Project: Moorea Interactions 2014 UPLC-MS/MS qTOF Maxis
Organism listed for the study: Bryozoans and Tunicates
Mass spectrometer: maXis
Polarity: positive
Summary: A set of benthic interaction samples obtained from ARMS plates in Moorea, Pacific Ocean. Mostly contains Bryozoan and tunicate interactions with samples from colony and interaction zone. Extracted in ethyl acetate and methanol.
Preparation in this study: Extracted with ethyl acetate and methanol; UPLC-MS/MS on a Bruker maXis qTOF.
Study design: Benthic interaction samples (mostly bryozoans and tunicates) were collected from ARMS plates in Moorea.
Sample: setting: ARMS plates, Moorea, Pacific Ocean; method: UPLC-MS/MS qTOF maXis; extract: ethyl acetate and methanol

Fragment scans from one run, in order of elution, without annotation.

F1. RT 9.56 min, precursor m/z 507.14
mz = np.array([507.14, 505.12, 394.06, 393.06, 382.13, 280.98, 211.02, 165.03, 159.06, 123.07])
h = np.array([100, 80, 16, 28, 19, 18, 27, 16, 17, 18])

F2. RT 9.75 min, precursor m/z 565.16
mz = np.array([565.11, 563.20, 563.15, 305.05, 226.85, 210.04, 203.05, 201.05, 158.89, 133.01])
h = np.array([32, 15, 35, 15, 100, 20, 67, 18, 31, 33])

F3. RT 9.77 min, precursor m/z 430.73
mz = np.array([431.12, 431.08, 431.02, 429.15, 429.11, 428.51, 260.98, 226.83, 160.89, 158.88])
h = np.array([36, 26, 29, 19, 25, 19, 19, 100, 18, 81])

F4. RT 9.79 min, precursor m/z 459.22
mz = np.array([459.25, 459.18, 459.09, 389.03, 376.02, 373.15, 295.97, 174.73, 137.02, 134.98])
h = np.array([12, 100, 12, 13, 12, 12, 18, 12, 12, 13])

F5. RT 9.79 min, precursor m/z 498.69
mz = np.array([497.16, 497.09, 496.97, 496.09, 383.02, 377.26, 158.88, 132.71, 90.93, 60.56])
h = np.array([45, 50, 49, 48, 38, 31, 100, 35, 49, 33])

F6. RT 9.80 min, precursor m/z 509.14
mz = np.array([509.09, 507.08, 507.05, 421.90, 397.02, 370.97, 306.96, 283.11, 239.11, 161.01])
h = np.array([100, 13, 12, 11, 12, 14, 14, 15, 14, 11])

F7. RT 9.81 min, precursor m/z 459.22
mz = np.array([459.22, 459.14, 457.09, 293.02, 263.05, 232.05, 226.85, 209.00, 180.09, 119.95])
h = np.array([100, 42, 19, 20, 20, 19, 20, 23, 18, 21])

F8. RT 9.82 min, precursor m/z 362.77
mz = np.array([363.14, 363.06, 363.02, 361.11, 361.06, 360.07, 197.05, 158.90, 139.06, 109.06])
h = np.array([76, 56, 47, 48, 62, 69, 51, 100, 46, 43])

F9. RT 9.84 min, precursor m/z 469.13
mz = np.array([469.12, 329.03, 313.01, 235.35, 221.05, 172.04, 170.96, 163.05, 155.04, 116.01])
h = np.array([100, 61, 21, 23, 19, 33, 20, 20, 26, 19])

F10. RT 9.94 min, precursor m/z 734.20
mz = np.array([734.12, 731.14, 731.10, 562.07, 561.04, 521.26, 257.09, 257.00, 225.06, 183.97])
h = np.array([100, 15, 19, 18, 18, 18, 17, 14, 19, 57])

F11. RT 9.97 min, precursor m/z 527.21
mz = np.array([527.16, 484.66, 459.20, 323.98, 240.14, 225.07, 202.99, 191.08, 149.98, 116.99])
h = np.array([100, 33, 39, 34, 55, 31, 32, 45, 30, 37])

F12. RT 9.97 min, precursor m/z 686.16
mz = np.array([686.18, 686.10, 682.18, 504.24, 459.17, 391.12, 227.07, 146.90, 133.03, 119.02])
h = np.array([52, 100, 47, 37, 46, 37, 39, 38, 35, 35])

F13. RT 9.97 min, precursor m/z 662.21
mz = np.array([662.21, 662.14, 660.15, 660.13, 660.11, 659.17, 659.09, 598.16, 320.69, 90.93])
h = np.array([19, 100, 20, 24, 19, 16, 19, 16, 16, 16])

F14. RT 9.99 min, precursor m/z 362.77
mz = np.array([363.06, 362.98, 361.08, 361.03, 361.01, 257.09, 226.84, 191.01, 158.88, 78.17])
h = np.array([54, 42, 97, 73, 39, 32, 35, 30, 100, 30])

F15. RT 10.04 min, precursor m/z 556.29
mz = np.array([556.17, 556.13, 554.19, 312.10, 311.10, 284.09, 283.08, 270.11, 242.09, 216.79])
h = np.array([19, 10, 17, 17, 100, 11, 37, 8, 8, 9])

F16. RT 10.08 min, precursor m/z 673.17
mz = np.array([673.10, 673.04, 671.11, 671.06, 671.01, 670.96, 670.04, 669.07, 627.99, 223.00])
h = np.array([37, 100, 20, 18, 19, 22, 32, 19, 18, 21])

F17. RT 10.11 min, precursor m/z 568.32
mz = np.array([568.26, 568.17, 313.16, 312.15, 312.14, 311.13, 284.14, 283.12, 226.83, 158.88])
h = np.array([100, 13, 9, 10, 14, 54, 72, 9, 62, 13])

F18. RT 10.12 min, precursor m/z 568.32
mz = np.array([568.26, 566.06, 312.16, 311.13, 285.14, 284.14, 283.11, 226.83, 158.88, 156.37])
h = np.array([100, 15, 37, 46, 33, 81, 26, 47, 20, 12])

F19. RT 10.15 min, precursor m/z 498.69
mz = np.array([499.06, 497.06, 497.01, 496.05, 495.93, 244.52, 240.97, 227.81, 226.81, 158.86])
h = np.array([23, 18, 12, 30, 11, 11, 12, 17, 100, 16])

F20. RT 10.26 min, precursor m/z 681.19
mz = np.array([681.20, 679.23, 679.17, 678.21, 675.98, 445.18, 132.58, 129.01, 127.22, 112.66])
h = np.array([100, 26, 35, 32, 25, 27, 27, 27, 22, 24])

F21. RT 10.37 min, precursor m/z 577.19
mz = np.array([577.26, 577.19, 575.18, 574.24, 573.30, 573.16, 515.18, 371.01, 224.98, 121.01])
h = np.array([13, 100, 56, 20, 12, 14, 13, 15, 19, 11])

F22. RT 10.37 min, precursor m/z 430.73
mz = np.array([431.00, 429.08, 429.05, 364.80, 339.43, 318.97, 226.85, 168.74, 158.89, 104.64])
h = np.array([18, 13, 17, 13, 16, 13, 100, 13, 47, 12])

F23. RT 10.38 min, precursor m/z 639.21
mz = np.array([639.34, 639.29, 639.13, 637.18, 242.98, 226.85, 225.98, 224.98, 210.97, 179.00])
h = np.array([10, 11, 10, 15, 14, 9, 11, 100, 11, 12])

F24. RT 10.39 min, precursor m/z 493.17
mz = np.array([493.25, 493.17, 427.59, 382.10, 381.10, 269.02, 223.04, 194.99, 194.28, 76.29])
h = np.array([7, 72, 7, 9, 100, 28, 8, 7, 6, 7])

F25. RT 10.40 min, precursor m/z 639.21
mz = np.array([639.33, 570.24, 264.01, 225.98, 224.98, 206.98, 197.00, 178.99, 160.99, 151.01])
h = np.array([13, 23, 37, 32, 100, 27, 31, 17, 13, 21])

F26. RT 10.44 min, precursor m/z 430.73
mz = np.array([431.12, 431.09, 431.03, 390.81, 371.02, 363.01, 226.96, 226.85, 158.89, 107.56])
h = np.array([63, 34, 31, 30, 30, 29, 33, 87, 100, 31])

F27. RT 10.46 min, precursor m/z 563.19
mz = np.array([563.18, 561.17, 561.07, 560.26, 560.20, 452.11, 451.11, 312.20, 226.85, 158.90])
h = np.array([100, 22, 11, 12, 12, 14, 17, 15, 24, 10])

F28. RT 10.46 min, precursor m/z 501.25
mz = np.array([501.25, 501.18, 501.14, 501.00, 499.23, 443.13, 249.04, 226.85, 158.90, 115.04])
h = np.array([100, 13, 13, 11, 17, 8, 8, 18, 24, 8])

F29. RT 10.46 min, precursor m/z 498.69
mz = np.array([496.03, 495.35, 228.01, 226.85, 193.05, 172.97, 158.89, 148.20, 130.10, 82.85])
h = np.array([31, 31, 30, 98, 35, 39, 100, 32, 29, 34])

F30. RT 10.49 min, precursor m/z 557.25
mz = np.array([557.25, 557.15, 555.24, 554.62, 469.22, 436.27, 311.16, 300.15, 226.86, 181.21])
h = np.array([100, 27, 59, 44, 28, 27, 43, 25, 47, 27])

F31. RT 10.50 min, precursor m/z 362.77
mz = np.array([363.03, 361.23, 361.12, 361.08, 361.07, 361.01, 360.98, 226.86, 194.97, 158.90])
h = np.array([37, 24, 31, 41, 21, 24, 21, 47, 22, 100])

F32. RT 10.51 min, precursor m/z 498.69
mz = np.array([496.10, 486.80, 443.19, 252.99, 251.02, 226.85, 158.90, 109.05, 94.04, 84.78])
h = np.array([21, 13, 14, 13, 13, 100, 91, 15, 14, 14])

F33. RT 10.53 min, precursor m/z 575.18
mz = np.array([575.29, 575.18, 573.24, 572.26, 463.10, 371.00, 351.03, 253.07, 237.01, 127.02])
h = np.array([8, 100, 11, 12, 37, 9, 8, 11, 8, 11])

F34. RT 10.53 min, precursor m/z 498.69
mz = np.array([498.57, 496.56, 266.83, 243.83, 226.85, 159.89, 158.90, 153.96, 151.72, 108.36])
h = np.array([17, 18, 18, 16, 100, 18, 97, 16, 20, 18])

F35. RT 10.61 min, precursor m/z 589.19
mz = np.array([589.25, 589.19, 587.24, 587.19, 587.12, 529.20, 417.19, 312.19, 284.17, 263.05])
h = np.array([52, 100, 69, 38, 26, 30, 23, 24, 35, 28])

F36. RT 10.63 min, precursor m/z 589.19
mz = np.array([589.19, 587.25, 587.17, 530.20, 282.60, 235.04, 227.07, 185.04, 137.07, 97.06])
h = np.array([100, 49, 57, 59, 38, 39, 32, 34, 50, 53])

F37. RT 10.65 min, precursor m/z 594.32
mz = np.array([594.32, 592.22, 552.48, 354.19, 339.20, 338.19, 284.13, 283.14, 159.05, 126.93])
h = np.array([100, 9, 9, 9, 15, 27, 12, 42, 10, 8])

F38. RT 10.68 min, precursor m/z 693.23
mz = np.array([693.36, 693.22, 690.13, 496.18, 328.15, 282.16, 280.06, 184.00, 161.06, 111.08])
h = np.array([27, 100, 20, 20, 20, 19, 19, 63, 21, 22])

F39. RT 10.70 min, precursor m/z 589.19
mz = np.array([589.19, 587.25, 586.20, 569.27, 530.20, 474.11, 248.07, 247.06, 222.97, 203.10])
h = np.array([100, 27, 39, 31, 29, 44, 27, 38, 29, 27])

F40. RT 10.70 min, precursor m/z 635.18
mz = np.array([635.18, 633.24, 601.37, 531.14, 373.07, 362.77, 307.11, 282.13, 226.85, 155.05])
h = np.array([100, 12, 12, 12, 14, 21, 14, 13, 41, 12])

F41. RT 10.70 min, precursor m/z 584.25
mz = np.array([584.32, 584.24, 582.23, 515.23, 358.16, 358.13, 340.17, 309.03, 302.07, 175.87])
h = np.array([15, 100, 18, 15, 16, 16, 14, 14, 15, 16])

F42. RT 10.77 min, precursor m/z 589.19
mz = np.array([589.18, 587.29, 587.24, 586.25, 585.30, 530.20, 477.12, 288.58, 265.06, 219.08])
h = np.array([100, 21, 61, 32, 34, 23, 18, 20, 35, 26])

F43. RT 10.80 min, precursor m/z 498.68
mz = np.array([497.18, 496.11, 434.15, 431.19, 325.06, 294.81, 226.85, 196.02, 158.90, 123.44])
h = np.array([49, 10, 8, 8, 9, 11, 100, 11, 12, 9])

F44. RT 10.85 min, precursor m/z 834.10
mz = np.array([834.22, 832.26, 830.26, 767.15, 766.15, 430.73, 362.77, 226.85, 183.99, 176.01])
h = np.array([28, 25, 24, 33, 100, 56, 42, 24, 41, 20])

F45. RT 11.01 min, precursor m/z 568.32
mz = np.array([568.32, 314.21, 312.19, 311.16, 285.18, 284.18, 283.14, 226.85, 158.89, 131.12])
h = np.array([100, 8, 9, 43, 14, 43, 17, 42, 15, 8])

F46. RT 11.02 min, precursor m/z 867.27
mz = np.array([867.27, 663.19, 634.60, 566.64, 379.01, 362.77, 324.92, 226.86, 216.83, 148.06])
h = np.array([100, 21, 26, 24, 42, 23, 24, 45, 23, 21])

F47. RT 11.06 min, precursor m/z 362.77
mz = np.array([363.06, 361.10, 361.07, 361.01, 249.00, 226.85, 194.98, 171.62, 158.90, 134.80])
h = np.array([61, 46, 62, 40, 27, 71, 28, 31, 100, 28])

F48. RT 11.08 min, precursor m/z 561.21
mz = np.array([561.20, 561.12, 561.07, 559.25, 559.18, 559.07, 558.25, 558.19, 311.12, 226.85])
h = np.array([100, 15, 17, 17, 17, 23, 40, 16, 14, 14])

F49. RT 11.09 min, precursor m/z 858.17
mz = np.array([858.26, 856.37, 855.29, 791.27, 791.23, 790.22, 789.21, 629.26, 362.77, 226.85])
h = np.array([23, 22, 27, 28, 47, 40, 100, 23, 24, 43])

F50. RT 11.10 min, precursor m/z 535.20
mz = np.array([535.20, 535.11, 533.17, 533.10, 533.06, 285.12, 264.16, 259.33, 209.01, 158.90])
h = np.array([100, 37, 14, 16, 17, 23, 24, 14, 13, 13])

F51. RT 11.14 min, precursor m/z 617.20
mz = np.array([617.27, 617.21, 616.87, 615.23, 615.19, 614.87, 614.23, 613.25, 407.01, 94.37])
h = np.array([69, 97, 61, 54, 59, 100, 75, 60, 38, 38])

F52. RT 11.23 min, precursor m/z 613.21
mz = np.array([613.27, 613.22, 613.17, 611.21, 610.26, 284.72, 284.17, 283.11, 280.91, 97.01])
h = np.array([18, 51, 100, 21, 17, 15, 17, 49, 17, 15])

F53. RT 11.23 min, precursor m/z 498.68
mz = np.array([496.99, 431.05, 314.99, 287.01, 226.83, 173.00, 158.88, 131.10, 107.03, 99.17])
h = np.array([24, 24, 26, 26, 100, 28, 79, 30, 25, 25])

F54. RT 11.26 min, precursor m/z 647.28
mz = np.array([647.27, 647.22, 645.26, 644.32, 644.27, 575.21, 345.06, 345.02, 226.85, 193.01])
h = np.array([100, 39, 40, 23, 26, 30, 20, 20, 31, 20])

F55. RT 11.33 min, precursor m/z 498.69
mz = np.array([496.40, 399.12, 335.11, 265.03, 251.01, 228.14, 226.85, 170.07, 158.90, 63.76])
h = np.array([19, 19, 18, 21, 18, 21, 89, 21, 100, 22])

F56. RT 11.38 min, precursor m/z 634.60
mz = np.array([631.30, 462.14, 387.04, 309.15, 290.10, 227.87, 226.85, 193.11, 158.90, 139.10])
h = np.array([18, 15, 14, 14, 14, 15, 100, 15, 40, 15])

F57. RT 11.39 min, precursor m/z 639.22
mz = np.array([639.29, 639.22, 637.28, 637.21, 636.28, 636.26, 309.14, 301.09, 283.14, 251.07])
h = np.array([35, 100, 40, 30, 32, 49, 36, 36, 97, 35])

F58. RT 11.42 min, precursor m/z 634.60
mz = np.array([634.32, 632.21, 631.29, 487.20, 445.29, 229.87, 226.85, 130.45, 124.59, 122.04])
h = np.array([35, 13, 13, 11, 11, 12, 100, 11, 11, 11])

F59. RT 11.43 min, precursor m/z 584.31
mz = np.array([584.33, 584.14, 406.71, 312.16, 311.16, 298.18, 284.15, 283.14, 282.16, 149.89])
h = np.array([19, 19, 13, 24, 100, 18, 16, 42, 14, 16])

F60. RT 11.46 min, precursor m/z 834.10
mz = np.array([832.25, 831.32, 831.24, 768.14, 767.15, 766.14, 430.73, 362.78, 183.99, 179.44])
h = np.array([20, 18, 33, 26, 56, 100, 70, 23, 19, 16])

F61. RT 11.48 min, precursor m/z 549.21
mz = np.array([549.22, 547.21, 547.17, 547.08, 546.29, 449.14, 299.12, 268.19, 219.12, 181.01])
h = np.array([100, 31, 32, 29, 28, 25, 26, 62, 24, 32])

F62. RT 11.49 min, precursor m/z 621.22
mz = np.array([621.22, 621.16, 619.30, 619.22, 618.19, 558.26, 550.21, 549.21, 253.03, 143.94])
h = np.array([100, 31, 17, 31, 30, 21, 34, 19, 17, 17])

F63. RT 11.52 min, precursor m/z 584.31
mz = np.array([584.31, 584.14, 536.31, 312.17, 311.16, 283.14, 270.08, 230.12, 226.85, 78.06])
h = np.array([30, 11, 11, 30, 86, 100, 10, 10, 14, 10])

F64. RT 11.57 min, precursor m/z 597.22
mz = np.array([597.23, 597.16, 594.64, 542.41, 463.14, 251.02, 245.12, 174.07, 158.89, 123.06])
h = np.array([100, 33, 32, 32, 31, 28, 33, 29, 56, 37])

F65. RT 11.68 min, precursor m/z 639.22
mz = np.array([639.22, 639.12, 637.09, 581.15, 547.52, 505.17, 461.01, 392.15, 309.19, 157.03])
h = np.array([100, 17, 20, 16, 17, 18, 17, 17, 17, 19])

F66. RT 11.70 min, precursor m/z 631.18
mz = np.array([631.32, 631.22, 629.28, 628.29, 566.22, 565.23, 564.22, 563.22, 226.85, 158.90])
h = np.array([14, 37, 13, 11, 11, 17, 56, 100, 53, 11])

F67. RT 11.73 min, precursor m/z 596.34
mz = np.array([596.34, 442.18, 386.12, 312.19, 311.16, 260.03, 227.09, 161.06, 158.89, 157.04])
h = np.array([100, 31, 32, 57, 55, 33, 39, 42, 37, 41])

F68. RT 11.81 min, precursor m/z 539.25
mz = np.array([539.24, 537.11, 516.12, 474.61, 473.07, 339.08, 310.04, 223.00, 200.87, 119.03])
h = np.array([100, 22, 20, 25, 19, 22, 21, 34, 20, 19])

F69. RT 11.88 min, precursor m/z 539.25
mz = np.array([539.24, 536.11, 391.04, 313.97, 287.03, 285.12, 270.87, 172.03, 111.07, 64.68])
h = np.array([100, 18, 18, 21, 16, 19, 18, 20, 22, 24])

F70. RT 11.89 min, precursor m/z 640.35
mz = np.array([640.34, 640.29, 638.32, 357.21, 356.20, 311.81, 311.16, 286.11, 283.15, 226.85])
h = np.array([100, 14, 12, 16, 37, 11, 36, 9, 9, 10])

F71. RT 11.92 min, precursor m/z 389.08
mz = np.array([389.09, 309.86, 275.04, 272.01, 248.13, 235.03, 204.02, 168.01, 104.20, 102.99])
h = np.array([100, 21, 22, 28, 20, 24, 23, 31, 21, 22])

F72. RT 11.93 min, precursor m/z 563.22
mz = np.array([563.22, 563.13, 561.23, 561.08, 560.27, 307.09, 293.05, 285.12, 226.85, 158.89])
h = np.array([100, 7, 7, 6, 6, 6, 7, 10, 28, 13])

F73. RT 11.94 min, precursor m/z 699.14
mz = np.array([699.38, 699.30, 699.22, 697.33, 695.08, 564.22, 563.22, 362.77, 226.86, 158.89])
h = np.array([22, 23, 22, 26, 21, 52, 96, 26, 100, 28])

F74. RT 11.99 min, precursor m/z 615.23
mz = np.array([615.23, 613.28, 613.22, 613.13, 613.07, 612.14, 503.09, 348.12, 314.14, 284.18])
h = np.array([100, 32, 14, 16, 17, 18, 14, 14, 14, 14])

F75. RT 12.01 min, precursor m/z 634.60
mz = np.array([631.27, 631.14, 565.23, 563.21, 376.15, 243.83, 226.85, 223.01, 158.90, 86.87])
h = np.array([10, 10, 10, 9, 9, 9, 100, 10, 11, 9])

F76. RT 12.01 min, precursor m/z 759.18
mz = np.array([759.36, 759.25, 692.23, 691.22, 620.28, 393.08, 390.02, 285.12, 226.86, 183.99])
h = np.array([26, 34, 56, 100, 25, 22, 19, 24, 22, 29])

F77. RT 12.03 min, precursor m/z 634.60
mz = np.array([634.22, 631.28, 601.17, 569.20, 559.11, 350.07, 283.14, 226.85, 158.90, 122.74])
h = np.array([11, 12, 8, 7, 7, 9, 7, 100, 24, 7])

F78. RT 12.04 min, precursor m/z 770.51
mz = np.array([768.24, 767.33, 767.15, 766.15, 430.73, 363.77, 362.77, 226.85, 226.74, 183.99])
h = np.array([19, 22, 62, 23, 36, 23, 30, 98, 20, 100])

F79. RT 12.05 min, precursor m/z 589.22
mz = np.array([589.29, 589.22, 587.58, 586.24, 554.14, 517.06, 393.08, 383.99, 293.08, 226.01])
h = np.array([58, 100, 36, 61, 33, 32, 34, 31, 37, 33])

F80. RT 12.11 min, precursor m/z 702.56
mz = np.array([702.29, 637.25, 430.72, 362.77, 291.14, 226.85, 194.92, 158.90, 146.46, 125.87])
h = np.array([10, 14, 13, 51, 9, 100, 9, 13, 9, 8])

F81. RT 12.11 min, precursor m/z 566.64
mz = np.array([430.73, 362.77, 321.14, 311.16, 284.16, 264.16, 226.85, 158.90, 124.00, 111.07])
h = np.array([10, 11, 11, 19, 12, 16, 100, 52, 10, 11])

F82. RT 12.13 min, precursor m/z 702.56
mz = np.array([700.36, 699.33, 637.24, 430.73, 362.77, 294.81, 226.85, 183.99, 159.90, 98.63])
h = np.array([19, 25, 14, 16, 70, 33, 100, 23, 16, 16])

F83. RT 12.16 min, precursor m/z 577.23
mz = np.array([577.23, 575.21, 575.16, 575.14, 575.11, 574.12, 349.09, 227.86, 226.86, 73.09])
h = np.array([100, 29, 22, 22, 27, 20, 20, 20, 22, 23])

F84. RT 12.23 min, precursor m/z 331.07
mz = np.array([331.07, 329.04, 300.04, 275.04, 241.06, 226.93, 169.16, 132.80])
h = np.array([100, 25, 23, 23, 27, 25, 4, 25])

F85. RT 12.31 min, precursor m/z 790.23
mz = np.array([790.23, 788.25, 731.18, 713.30, 607.24, 226.85, 191.93, 183.99, 182.84, 146.92])
h = np.array([66, 65, 45, 44, 43, 100, 40, 95, 44, 40])

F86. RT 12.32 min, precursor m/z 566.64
mz = np.array([563.14, 533.12, 362.76, 311.16, 228.86, 226.85, 158.89, 146.67, 118.12, 97.72])
h = np.array([9, 8, 8, 9, 13, 100, 44, 9, 8, 8])

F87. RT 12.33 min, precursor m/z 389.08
mz = np.array([389.14, 389.08, 387.02, 302.30, 245.06, 236.61, 184.34, 169.64, 148.96, 148.05])
h = np.array([22, 100, 22, 22, 21, 28, 23, 20, 28, 40])

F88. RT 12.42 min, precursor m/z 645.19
mz = np.array([645.22, 643.27, 641.19, 578.19, 577.19, 364.08, 226.84, 186.31, 177.04, 175.87])
h = np.array([18, 33, 25, 24, 100, 15, 26, 17, 15, 14])

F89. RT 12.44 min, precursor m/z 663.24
mz = np.array([663.15, 663.09, 663.04, 661.16, 551.01, 523.94, 420.00, 323.16, 309.11, 293.02])
h = np.array([100, 23, 29, 49, 30, 23, 24, 22, 39, 27])

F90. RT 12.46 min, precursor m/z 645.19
mz = np.array([645.22, 645.17, 641.29, 579.18, 578.19, 577.19, 445.06, 226.85, 210.00, 199.17])
h = np.array([15, 28, 21, 19, 36, 100, 16, 16, 16, 18])

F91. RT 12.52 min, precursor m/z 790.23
mz = np.array([790.17, 787.33, 787.28, 787.22, 731.13, 655.23, 307.14, 226.83, 183.98, 130.09])
h = np.array([100, 43, 30, 30, 71, 29, 28, 64, 66, 28])

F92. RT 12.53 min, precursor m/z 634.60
mz = np.array([634.25, 631.21, 625.70, 362.79, 294.79, 284.11, 283.12, 226.84, 158.89, 48.25])
h = np.array([16, 7, 8, 8, 12, 8, 21, 100, 17, 8])

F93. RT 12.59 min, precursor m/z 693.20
mz = np.array([690.16, 690.03, 629.16, 627.16, 626.17, 625.16, 282.16, 226.85, 226.82, 183.97])
h = np.array([33, 27, 33, 29, 42, 80, 48, 29, 100, 30])

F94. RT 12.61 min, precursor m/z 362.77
mz = np.array([363.00, 361.12, 361.09, 361.05, 361.02, 317.02, 226.84, 222.98, 205.21, 158.88])
h = np.array([27, 21, 37, 35, 24, 19, 57, 19, 19, 100])

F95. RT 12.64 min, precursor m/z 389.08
mz = np.array([389.06, 387.04, 343.01, 342.55, 292.98, 273.05, 221.00, 199.33, 168.96, 148.96])
h = np.array([100, 34, 27, 23, 18, 19, 22, 21, 19, 24])

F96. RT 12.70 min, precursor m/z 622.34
mz = np.array([622.38, 622.30, 622.12, 619.20, 618.19, 440.02, 338.17, 311.13, 271.16, 226.83])
h = np.array([24, 100, 27, 24, 23, 19, 70, 42, 19, 45])

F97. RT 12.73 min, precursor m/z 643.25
mz = np.array([643.60, 643.26, 643.20, 641.28, 640.31, 606.29, 443.16, 335.05, 283.15, 241.28])
h = np.array([35, 91, 100, 68, 99, 32, 34, 38, 32, 34])

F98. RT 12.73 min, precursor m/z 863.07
mz = np.array([859.26, 859.19, 407.01, 315.95, 294.79, 227.84, 226.84, 158.88, 119.03, 96.93])
h = np.array([12, 14, 7, 7, 15, 9, 100, 10, 7, 7])

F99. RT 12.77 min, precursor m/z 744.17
mz = np.array([744.07, 742.24, 740.27, 702.05, 701.05, 617.14, 604.12, 395.04, 183.97, 163.92])
h = np.array([100, 32, 35, 50, 50, 33, 34, 31, 90, 57])

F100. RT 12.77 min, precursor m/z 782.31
mz = np.array([782.29, 643.15, 591.16, 362.72, 270.93, 252.93, 226.82, 183.97, 144.98, 107.03])
h = np.array([23, 29, 26, 22, 26, 100, 27, 89, 21, 22])
